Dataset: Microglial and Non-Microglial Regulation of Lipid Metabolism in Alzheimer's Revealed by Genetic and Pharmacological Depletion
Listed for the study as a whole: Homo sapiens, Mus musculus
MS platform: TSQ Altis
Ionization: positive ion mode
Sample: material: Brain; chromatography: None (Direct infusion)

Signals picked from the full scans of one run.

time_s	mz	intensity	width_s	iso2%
340	627.6	5.6e5	10	-
340	628.4	5.2e5	7	-
340	605.0	4.4e5	22	-
341	754.2	9.1e5	11	-
341	657.8	5.4e5	10	-
342	684.6	5.1e5	6	-
342	685.2	4.7e5	21	-
343	847.2	5.1e5	14	-
343	867.2	5.7e5	9	-
343	636.5	5.6e5	22	-
343	974.6	4.5e5	6	-
345	778.6	6.9e5	30	-
345	891.7	4.4e5	10	-
346	625.1	5.3e5	30	-
347	710.5	7.6e5	11	-
347	613.1	4.7e5	4	-
347	614.1	4.7e5	6	-
347	833.2	4.6e5	4	-
347	762.4	5.7e5	34	-
348	636.6	7.5e5	3	-
348	637.3	7.3e5	33	-
348	846.5	7.1e5	26	-
348	845.3	4.8e5	7	-
348	785.7	4.2e5	7	-
349	848.2	6.0e5	9	-
351	839.5	1.2e6	5	-
351	636.0	4.8e5	7	-
351	894.4	4.5e5	36	-
351	709.1	4.3e5	12	-
351	827.7	4.1e5	6	-
352	802.8	5.6e5	13	-
352	678.5	5.0e5	11	-
352	746.4	8.3e5	9	-
352	877.0	4.6e5	6	-
352	700.8	4.5e5	9	-
353	744.6	6.9e5	10	-
353	826.4	6.1e5	18	-
353	777.2	5.8e5	37	-
353	762.8	4.8e5	6	-
353	928.6	4.6e5	16	-
353	926.7	4.4e5	7	-
354	631.5	4.4e5	34	-
355	623.2	4.5e5	10	-
356	932.6	5.4e5	10	-
356	833.7	4.4e5	16	-
356	657.4	5.9e5	3	-
356	763.7	4.5e5	17	-
356	891.5	4.2e5	48	-
357	726.3	8.3e5	2	-
357	602.1	5.3e5	6	-
358	606.2	8.8e5	10	-
358	716.2	8.2e5	4	-
358	734.6	6.0e5	16	-
358	715.4	4.1e5	26	-
359	750.3	8.1e5	6	-
359	856.5	7.3e5	13	-
359	647.5	5.5e5	5	-
360	752.5	1.2e6	8	-
360	746.6	8.4e5	7	-
360	966.5	5.8e5	6	-
360	883.6	5.4e5	12	-
360	637.2	5.1e5	14	-
361	666.4	4.4e5	10	-
361	834.1	4.4e5	11	-
362	990.8	4.3e5	6	-
363	752.9	4.9e5	6	-
363	731.3	4.2e5	18	-
364	655.5	5.1e5	6	-
364	808.7	5.5e5	3	-
364	675.4	5.4e5	16	-
364	865.6	4.6e5	44	-
365	752.4	9.2e5	10	-
365	872.5	5.7e5	21	-
365	659.5	4.3e5	51	-
366	751.5	1.1e6	3	-
366	750.6	9.7e5	3	-
366	608.3	6.1e5	6	-
366	850.3	5.2e5	4	-
366	885.5	4.7e5	26	-
367	685.5	5.5e5	7	-
367	891.8	4.6e5	10	-
367	892.5	4.6e5	71	-
367	686.8	4.3e5	17	-
368	865.3	5.1e5	18	-
368	684.8	4.7e5	10	-
368	631.1	4.2e5	8	-
368	896.6	7.9e5	8	-
368	826.6	6.0e5	20	-
368	705.3	5.5e5	18	-
369	748.0	6.0e5	3	-
371	654.5	5.0e5	13	-
371	653.1	4.8e5	10	-
372	752.7	6.0e5	6	-
372	831.6	6.6e5	6	-
373	718.4	7.6e5	6	-
373	970.7	5.1e5	10	-
373	748.4	4.4e5	19	-
373	636.9	4.2e5	18	-
374	778.5	5.4e5	17	-
374	959.5	4.5e5	18	-
374	821.7	4.3e5	7	-
375	661.9	5.6e5	5	-
375	773.3	4.4e5	7	-
375	936.5	4.2e5	21	-
376	713.7	5.4e5	10	-
376	811.5	1.3e6	7	-
376	698.4	7.1e5	3	-
378	746.3	5.0e5	23	-
378	714.5	4.9e5	18	-
378	618.2	4.6e5	17	-
378	912.0	4.2e5	10	-
378	619.0	4.2e5	13	-
380	691.6	5.7e5	6	-
380	804.1	5.0e5	6	-
380	927.5	6.1e5	6	-
381	836.2	5.4e5	4	-
381	615.1	4.8e5	13	-
382	807.4	8.1e5	5	-
382	990.4	4.4e5	22	-
383	972.7	4.2e5	11	-
384	676.4	5.8e5	8	-
384	677.6	5.2e5	8	-
384	733.5	7.0e5	3	-
384	778.8	4.3e5	6	-
384	731.1	4.1e5	5	-
387	609.3	7.5e5	5	-
387	883.2	4.9e5	14	-
388	752.8	6.3e5	13	-
388	712.6	6.2e5	5	-
388	873.6	5.4e5	16	-
388	712.4	1.3e6	5	-
388	746.6	5.5e5	15	-
388	638.7	4.9e5	14	-
388	954.7	4.6e5	41	-
388	953.7	4.4e5	15	-
389	868.4	6.3e5	16	-
389	867.5	6.1e5	9	-
389	661.4	5.8e5	4	-
390	779.7	5.3e5	12	-
391	750.1	5.8e5	8	-
392	641.7	6.3e5	6	-
392	895.6	4.3e5	7	-
392	745.2	4.3e5	8	-
393	730.4	5.8e5	22	-
393	749.4	4.3e5	18	-
394	824.5	1.0e6	5	-
394	983.4	6.1e5	4	-
395	726.3	1.0e6	4	-
395	854.5	9.6e5	32	-
395	748.4	4.7e5	14	-
396	778.5	5.5e5	27	-
396	940.3	5.2e5	6	-
396	705.4	5.0e5	10	-
396	635.5	6.8e5	10	-
397	606.7	4.3e5	6	-
398	628.4	4.9e5	6	-
398	630.0	4.2e5	17	-
399	642.2	5.9e5	15	-
400	643.4	5.4e5	5	-
400	888.3	5.0e5	5	-
400	642.5	4.7e5	9	-
400	832.2	4.5e5	6	-
400	735.0	4.4e5	14	-
400	761.8	4.7e5	7	-
400	921.7	4.5e5	24	-
400	854.8	4.1e5	9	-
403	833.5	1.2e6	3	-
403	832.5	9.1e5	10	-
403	663.9	4.4e5	10	-
404	941.8	4.3e5	15	-
408	733.6	7.4e5	11	-
408	996.5	6.3e5	4	-
410	747.9	4.1e5	13	-
411	927.8	8.9e5	4	-
412	712.2	9.0e5	2	-
413	845.4	5.7e5	21	-
413	915.0	4.1e5	6	-
415	777.8	5.3e5	15	-
415	854.4	5.2e5	26	-
415	623.9	5.2e5	5	-
